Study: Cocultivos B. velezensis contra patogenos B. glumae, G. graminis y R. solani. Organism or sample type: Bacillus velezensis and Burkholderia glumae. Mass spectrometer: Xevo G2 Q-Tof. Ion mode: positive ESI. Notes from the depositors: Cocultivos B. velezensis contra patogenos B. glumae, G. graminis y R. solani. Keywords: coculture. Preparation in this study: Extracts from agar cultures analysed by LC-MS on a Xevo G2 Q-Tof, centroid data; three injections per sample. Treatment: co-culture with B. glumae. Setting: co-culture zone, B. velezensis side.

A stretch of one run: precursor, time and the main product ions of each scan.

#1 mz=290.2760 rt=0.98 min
74.062	3
88.078	100
118.089	14
136.068	2
242.252	80
243.255	13
272.258	2
290.274	2

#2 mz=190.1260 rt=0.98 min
77.042	5
89.040	2
91.057	31
92.060	4
93.073	2
103.057	13
104.056	12
105.073	7
116.049	3
117.062	12
118.068	100
119.075	52
120.082	15
122.096	2
127.061	3
130.069	5
131.071	4
132.082	4
134.099	7
148.113	3
156.084	3

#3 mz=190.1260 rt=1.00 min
77.044	3
91.058	30
92.057	4
92.067	4
103.058	13
104.053	15
105.072	7
106.068	6
107.077	4
115.056	5
117.059	12
118.068	100
119.075	48
120.085	20
121.088	5
122.095	3
128.060	4
130.070	8
134.101	15
156.084	4
158.100	4
165.076	3

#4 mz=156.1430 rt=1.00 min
70.069	89
71.069	10
72.050	13
79.056	11
80.053	24
81.073	14
82.068	100
86.063	49
86.101	15
87.073	35
91.055	18
96.084	15
98.102	61
99.104	10
103.059	15
113.037	11
115.059	28
128.062	13
129.061	21
130.071	31
133.054	15
154.072	13

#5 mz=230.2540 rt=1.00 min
70.068	23
71.073	6
71.089	4
82.067	3
84.047	14
91.055	5
97.080	9
98.064	5
103.059	4
109.066	3
111.054	6
120.083	4
125.074	100
126.074	15
153.107	9
154.111	3
158.096	3
171.067	3
181.101	36
182.106	10
212.241	5
230.255	3

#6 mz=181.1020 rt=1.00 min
68.053	3
70.068	46
71.071	3
80.054	3
82.067	3
84.048	17
85.046	2
98.063	12
109.090	2
121.077	4
122.086	3
125.074	100
126.077	6
135.092	4
136.104	3
152.069	3
153.106	3
154.076	4
181.100	22

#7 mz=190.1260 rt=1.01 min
77.043	6
79.057	4
90.048	4
91.057	32
92.061	4
93.073	3
103.058	16
104.050	4
104.063	3
105.074	4
106.067	8
107.074	5
115.057	4
117.062	5
118.068	100
119.076	48
120.083	28
121.088	3
130.070	5
134.099	12
144.078	4
157.092	3

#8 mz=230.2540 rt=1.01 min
70.068	18
71.069	3
71.088	3
84.046	13
84.057	3
91.057	7
96.070	5
97.078	9
98.060	5
103.058	5
108.061	4
109.080	3
125.074	100
126.077	16
127.089	3
130.068	5
137.076	5
153.107	13
154.100	7
181.101	58
182.104	12
230.252	7

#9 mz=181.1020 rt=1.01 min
70.068	60
80.049	4
84.047	12
96.049	2
97.079	6
98.062	6
107.065	3
109.082	3
122.088	2
125.074	100
126.077	4
137.072	3
139.058	3
152.070	3
153.108	6
164.059	3
181.101	14

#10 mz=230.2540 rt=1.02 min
70.069	26
71.090	5
77.045	4
80.052	4
84.048	12
85.052	4
91.056	7
97.079	11
98.063	5
103.057	3
108.060	3
109.079	3
119.052	3
120.085	5
125.074	100
126.077	17
143.077	6
153.104	16
158.104	3
181.101	40
182.107	6
230.255	3

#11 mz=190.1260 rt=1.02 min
77.042	8
89.040	4
91.057	38
92.061	6
103.058	19
104.052	16
104.061	7
106.069	11
108.084	4
115.059	3
117.062	9
118.069	100
119.076	48
120.083	35
121.091	9
128.060	4
130.067	3
132.084	5
134.100	19
144.084	3
148.118	6
157.090	4

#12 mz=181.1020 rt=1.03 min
70.068	59
79.055	5
80.053	7
84.046	11
91.060	3
94.066	4
97.078	5
97.085	2
98.065	6
108.075	2
122.083	4
122.094	2
125.074	100
126.074	5
135.097	4
138.132	3
153.068	2
153.104	6
165.077	2
181.101	21

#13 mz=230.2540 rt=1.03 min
70.067	15
71.089	5
82.068	5
84.048	8
91.057	10
98.065	7
103.057	4
107.054	3
109.075	3
115.051	3
120.084	5
125.074	100
126.079	8
130.068	6
138.077	6
153.107	16
156.076	4
158.091	3
172.220	3
181.102	34
182.099	9
230.252	7

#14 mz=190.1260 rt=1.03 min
77.042	5
91.058	33
92.066	4
103.057	11
104.051	8
104.063	5
105.075	5
106.067	11
107.077	4
115.057	4
117.062	14
118.068	100
119.075	49
120.084	36
121.092	10
122.102	5
128.058	4
134.100	43
135.105	4
148.116	8
149.122	5
156.083	8

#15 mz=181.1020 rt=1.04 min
70.068	54
80.053	2
83.072	2
84.047	15
93.053	3
94.069	5
98.062	6
122.087	2
125.074	100
126.077	4
135.096	6
153.066	3
153.107	4
167.073	4
168.084	3
181.103	19

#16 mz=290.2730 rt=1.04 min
118.089	11
242.251	100
243.255	16
290.271	2

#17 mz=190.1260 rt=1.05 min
77.042	14
79.057	5
91.056	56
92.061	6
103.057	10
104.052	12
104.063	5
105.072	10
106.068	19
107.078	9
115.055	4
117.060	10
118.069	100
119.076	66
120.083	51
121.085	8
121.097	4
130.067	5
132.085	8
134.100	43
144.086	4
148.114	7

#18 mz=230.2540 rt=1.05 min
70.068	36
77.042	5
81.047	4
84.048	7
91.056	8
97.081	9
103.056	10
108.061	6
109.079	5
120.082	6
125.074	100
126.077	16
127.019	5
128.068	4
130.067	9
137.077	5
138.087	5
139.077	5
153.108	15
158.094	7
181.101	59
203.079	5

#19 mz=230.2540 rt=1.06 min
70.068	14
80.052	3
81.050	5
81.062	5
84.047	8
91.057	7
97.079	5
98.063	9
103.058	7
108.055	3
111.057	3
117.054	4
120.086	5
124.115	5
125.075	100
126.076	9
128.059	3
130.066	7
137.078	4
153.106	15
181.101	33
182.104	9

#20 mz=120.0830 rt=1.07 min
55.053	3
77.041	100
78.040	29
79.045	3
80.053	27
91.057	39
92.057	6
101.037	4
102.051	6
103.058	42
106.033	7
106.066	6
117.064	4
118.069	7

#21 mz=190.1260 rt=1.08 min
77.041	10
91.057	31
92.060	5
94.069	4
103.056	15
104.053	11
105.073	8
106.070	6
107.077	4
115.054	4
117.058	4
117.073	3
118.069	100
119.075	45
120.084	22
122.100	5
128.065	4
130.070	4
132.082	6
134.099	28
148.118	4
156.084	4

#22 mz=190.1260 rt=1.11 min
77.043	7
80.052	6
91.057	41
92.057	6
94.066	14
103.057	9
104.051	10
105.074	8
106.069	15
107.074	13
115.056	5
117.060	9
117.074	5
118.068	100
119.077	37
120.083	35
121.090	18
122.101	7
130.072	6
134.102	29
144.085	6
156.083	7

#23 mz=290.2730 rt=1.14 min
88.079	100
89.075	5
91.058	14
105.075	5
108.083	4
109.067	3
115.057	3
118.068	10
118.089	20
119.075	21
120.079	5
122.065	4
130.068	5
136.066	6
145.079	4
156.082	4
185.087	3
190.125	3
193.088	6
215.100	4
242.252	41
243.254	7

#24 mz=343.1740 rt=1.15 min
109.076	3
123.094	3
133.034	15
153.068	6
165.141	2
181.097	2
197.133	22
198.137	3
199.118	3
211.148	100
212.150	12
245.132	13
343.171	9

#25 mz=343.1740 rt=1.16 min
77.042	2
79.058	5
87.029	10
95.062	3
97.079	74
98.079	2
103.057	20
105.073	3
107.051	7
109.079	9
110.087	4
131.051	6
133.036	19
136.066	3
153.067	5
165.143	3
197.133	20
199.133	5
211.148	100
212.150	7
245.135	15
343.173	8

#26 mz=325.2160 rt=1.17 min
95.066	2
97.078	83
98.082	4
109.079	12
110.086	4
111.093	3
123.094	10
154.079	3
165.143	6
209.877	15
211.148	100
212.153	8
227.889	3
237.156	3
239.131	3
245.897	2
279.213	4
325.217	60

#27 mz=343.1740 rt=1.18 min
103.055	2
109.080	2
123.095	2
131.053	2
133.034	13
153.070	5
165.143	3
197.132	20
198.141	2
211.148	100
212.151	7
245.133	18
246.135	2
343.173	10

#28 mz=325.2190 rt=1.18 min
95.064	2
97.079	91
98.081	5
109.080	16
110.086	4
123.095	7
150.118	2
165.143	8
178.138	2
209.882	15
211.149	100
212.151	9
227.887	8
237.166	2
239.132	8
254.154	3
279.211	3
325.219	68

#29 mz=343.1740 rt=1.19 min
77.040	3
79.058	3
85.032	2
87.029	13
95.063	3
97.079	76
98.082	4
103.057	21
107.051	6
109.079	11
110.087	4
131.053	4
133.036	24
151.128	2
153.068	5
197.132	22
199.127	4
211.149	100
212.153	10
245.134	15
246.136	3
343.175	7

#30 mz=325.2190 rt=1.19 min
95.063	2
97.079	76
98.082	4
109.079	10
110.086	5
123.097	8
165.141	7
178.134	2
209.877	11
211.149	100
212.152	8
227.890	7
237.166	4
239.138	3
279.211	3
325.218	68

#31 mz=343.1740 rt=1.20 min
109.080	3
131.053	4
133.035	14
153.071	4
154.075	2
165.143	3
197.132	22
198.136	2
199.126	4
211.148	100
212.148	10
245.133	17
246.135	2
254.134	2
343.174	7

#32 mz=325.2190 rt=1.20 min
95.065	3
96.085	3
97.079	74
98.081	3
109.079	14
110.086	5
111.096	3
123.095	11
165.142	6
178.136	3
209.877	9
211.148	100
212.152	9
227.889	6
237.163	5
239.132	6
254.158	2
279.210	2
325.218	67

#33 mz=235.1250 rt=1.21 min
70.068	7
77.042	6
81.048	10
82.054	13
83.064	24
91.058	21
93.048	24
98.062	6
103.058	17
104.055	6
105.074	7
110.074	100
111.076	6
118.069	53
119.076	77
120.079	11
121.045	5
130.070	6
131.087	5
156.084	5
157.091	9
162.105	6

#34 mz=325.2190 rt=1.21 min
97.079	83
98.082	5
109.080	14
110.085	7
123.095	5
138.097	3
153.069	2
154.074	3
165.141	12
178.133	2
195.117	3
209.877	15
211.149	100
212.153	12
227.890	6
237.165	6
279.210	3
325.218	83

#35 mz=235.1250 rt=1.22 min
70.068	12
77.040	5
79.057	5
81.048	15
82.055	13
83.062	20
91.057	28
92.063	5
93.048	34
103.058	26
104.054	9
105.073	8
110.075	92
111.080	5
118.069	65
119.076	100
120.082	17
121.045	7
128.065	9
144.082	6
162.108	7
190.121	8

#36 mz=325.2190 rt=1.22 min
109.080	5
110.086	3
123.096	6
165.142	8
209.876	16
211.148	100
212.151	10
227.888	6
237.162	6
279.212	5
325.216	83

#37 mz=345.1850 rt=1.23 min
77.042	6
79.056	9
91.059	4
97.079	100
98.082	6
103.057	69
104.060	5
107.052	16
109.080	9
110.088	6
131.053	8
136.067	4
151.125	3
153.071	10
197.133	51
198.135	8
199.125	6
209.135	5
211.140	6
212.149	4
245.134	34
345.186	66

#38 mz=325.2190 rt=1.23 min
97.079	89
98.084	6
109.080	14
110.086	6
111.056	4
123.094	7
165.143	10
209.879	12
211.149	100
212.152	11
227.889	2
237.165	6
279.212	5
325.217	85

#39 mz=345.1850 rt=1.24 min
77.043	5
79.057	11
95.064	4
97.079	100
98.082	7
103.058	64
104.059	4
107.052	16
109.079	8
110.085	6
125.072	5
131.053	13
136.064	7
153.068	7
197.133	55
198.134	5
199.130	6
211.146	6
212.149	7
245.133	43
304.204	5
345.188	70

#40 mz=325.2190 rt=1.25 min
97.079	76
98.083	5
109.079	10
110.086	7
111.058	9
123.095	6
165.143	10
207.889	2
209.877	11
211.148	100
212.151	10
223.146	2
227.889	8
237.163	4
279.212	7
325.218	80

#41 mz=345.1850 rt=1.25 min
77.041	5
79.058	10
95.063	5
97.079	100
98.081	6
103.058	64
105.073	5
107.052	19
109.080	12
110.085	6
125.075	7
131.049	14
136.067	9
151.126	7
153.070	7
197.132	81
198.135	10
199.128	5
245.134	50
246.135	5
304.207	6
345.186	78

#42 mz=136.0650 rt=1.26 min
65.015	2
67.033	3
82.044	5
91.056	3
92.028	36
94.043	7
95.043	2
95.089	3
109.048	2
109.057	3
119.039	100
120.039	10
136.066	21

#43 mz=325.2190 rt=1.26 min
70.069	2
95.064	2
97.079	73
98.083	4
109.079	12
110.085	4
111.059	5
123.095	9
165.140	9
209.878	9
211.149	100
212.151	13
227.888	4
237.164	5
279.213	4
325.218	83

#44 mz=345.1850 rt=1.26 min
77.043	7
79.057	14
97.079	100
98.083	8
103.057	65
105.075	4
107.052	16
109.079	9
110.083	4
125.074	6
131.054	14
136.065	13
153.070	12
155.090	5
197.133	47
198.142	4
199.124	6
211.150	4
245.134	47
246.139	6
304.202	5
345.188	69

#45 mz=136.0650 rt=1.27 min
56.015	2
65.010	3
65.019	3
77.041	3
91.056	3
92.029	41
92.052	3
94.044	12
109.054	6
119.039	100
119.099	2
120.041	3
122.079	3
124.125	2
136.065	13

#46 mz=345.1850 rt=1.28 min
77.044	8
79.058	17
95.064	6
97.079	100
103.057	62
104.060	7
107.051	24
109.080	14
110.087	5
125.074	6
131.051	12
136.064	45
151.127	6
153.070	7
154.078	8
197.133	71
199.126	8
209.131	5
245.133	45
246.141	8
299.177	6
345.186	80

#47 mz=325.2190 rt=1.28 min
95.066	4
97.079	83
98.081	3
109.079	14
110.088	8
111.057	4
116.071	2
118.066	2
123.094	10
136.108	3
165.141	8
197.135	3
209.881	12
211.148	100
212.151	13
227.884	5
237.163	5
268.264	3
279.209	6
280.213	2
325.218	85

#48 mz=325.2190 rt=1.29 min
95.063	2
97.079	78
98.079	4
109.080	19
110.087	5
111.056	5
111.094	3
120.085	3
123.095	6
136.067	2
154.086	2
154.143	2
165.142	7
209.878	23
211.148	100
212.154	10
227.888	8
228.885	2
237.164	5
268.270	3
279.213	7
325.219	82

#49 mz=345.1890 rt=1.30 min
77.042	7
79.057	8
95.064	6
97.079	100
103.057	50
104.060	5
105.072	6
107.052	16
109.078	8
128.068	4
131.049	9
136.066	11
141.073	4
151.125	6
153.070	10
154.078	4
155.087	5
167.082	4
197.132	54
198.137	5
245.134	37
345.187	47

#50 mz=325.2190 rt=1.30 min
70.071	3
93.074	3
95.063	3
97.079	73
109.079	16
110.086	5
111.059	3
111.094	3
123.093	6
130.065	3
137.073	3
154.080	3
165.144	5
179.992	3
207.882	4
209.878	29
211.149	100
212.152	7
227.890	14
237.163	3
245.900	2
325.218	72

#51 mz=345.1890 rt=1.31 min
79.058	15
91.057	9
97.079	100
103.056	51
107.053	18
109.080	14
125.075	7
131.053	13
136.067	12
141.074	10
153.072	10
154.075	7
166.083	6
168.094	6
174.134	6
197.132	53
209.130	7
210.138	6
245.134	23
246.139	9
254.126	6
345.187	58

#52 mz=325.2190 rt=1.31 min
70.066	3
97.079	69
98.082	3
109.080	19
110.084	4
111.093	3
123.096	10
135.096	3
148.082	3
154.072	6
165.138	7
167.122	3
169.113	3
209.878	43
211.149	100
212.151	12
214.082	4
227.889	13
237.164	6
250.904	3
279.214	11
325.217	73

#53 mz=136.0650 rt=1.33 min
65.015	4
67.033	4
77.042	5
80.050	2
80.978	4
82.041	2
86.019	2
91.059	6
92.028	57
94.043	4
119.039	100
120.044	3
121.078	8
122.087	3
136.064	11

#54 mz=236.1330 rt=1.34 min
91.058	8
93.048	6
103.056	15
104.043	3
104.055	9
105.071	4
110.075	25
111.077	9
115.056	4
118.068	97
119.075	100
120.072	6
120.082	26
130.077	9
131.076	3
147.104	4
156.080	8
157.089	4
162.103	4
172.116	5
174.121	5
192.087	4

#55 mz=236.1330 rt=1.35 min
77.040	5
79.058	7
81.047	5
82.054	5
83.063	3
87.071	3
91.057	27
93.047	6
103.058	22
104.052	5
104.061	8
105.072	6
110.075	21
115.056	4
118.068	57
119.076	100
120.082	25
130.072	3
146.103	3
156.079	3
157.093	6
190.127	4

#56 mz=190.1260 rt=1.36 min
77.041	4
78.037	3
79.055	5
80.989	3
91.058	29
92.057	4
93.061	4
103.056	22
104.053	9
104.063	3
105.054	4
105.073	9
106.070	7
108.080	5
117.066	7
118.068	100
119.074	49
120.080	15
132.087	3
134.093	4
146.060	5
156.085	5

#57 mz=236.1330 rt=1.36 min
91.054	3
91.059	2
91.066	3
102.050	2
103.058	21
104.053	4
105.071	4
107.048	3
110.075	15
115.056	3
116.062	3
118.068	88
119.075	100
120.082	35
129.070	3
130.067	5
131.091	2
143.080	3
156.083	7
157.091	6
172.115	5
190.128	4

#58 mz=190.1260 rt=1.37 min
77.043	11
78.048	2
78.985	2
91.056	33
92.063	10
96.084	2
103.057	14
104.053	12
105.072	3
115.058	4
117.062	9
118.068	100
119.075	45
120.085	14
129.072	5
130.067	4
132.079	2
143.075	2
146.060	5
156.083	5
157.093	3
179.195	3

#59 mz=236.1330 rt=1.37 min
70.069	4
77.041	7
79.057	4
81.048	4
83.063	5
91.057	30
92.063	3
93.048	7
103.058	37
104.055	9
105.073	3
107.051	3
110.074	18
117.061	3
118.068	57
119.075	100
120.083	56
121.088	4
156.085	5
157.092	4
172.112	7
190.126	3

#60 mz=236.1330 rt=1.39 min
91.056	7
103.057	43
104.060	8
105.073	9
110.073	15
115.055	3
117.061	6
118.067	90
119.075	89
120.083	100
121.085	7
128.066	3
131.087	3
132.905	4
135.092	9
135.102	3
154.079	3
156.083	5
157.093	5
162.103	4
172.115	4
190.126	5

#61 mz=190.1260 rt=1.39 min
91.056	85
92.057	6
93.072	7
103.057	30
104.054	19
104.070	9
105.074	34
107.052	13
115.053	8
117.061	33
118.068	100
119.076	51
120.084	20
128.056	10
128.064	23
130.073	8
131.042	8
132.083	10
134.101	13
146.070	10
157.091	7
165.060	9

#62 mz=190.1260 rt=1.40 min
77.041	16
79.058	6
89.040	3
91.057	35
92.065	4
103.058	21
104.056	7
105.058	4
107.053	6
107.078	4
115.058	3
117.057	4
118.068	100
119.076	65
120.081	18
128.062	6
131.072	3
134.098	5
146.062	4
149.121	5
150.122	5
160.079	4

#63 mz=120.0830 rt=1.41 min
73.010	4
77.041	100
78.047	11
80.052	3
91.059	65
92.052	7
92.059	3
92.082	3
93.062	10
101.042	4
102.048	9
102.055	4
103.059	41
105.054	15
105.070	3
107.068	4
117.053	10
118.065	8
118.074	5
120.084	5
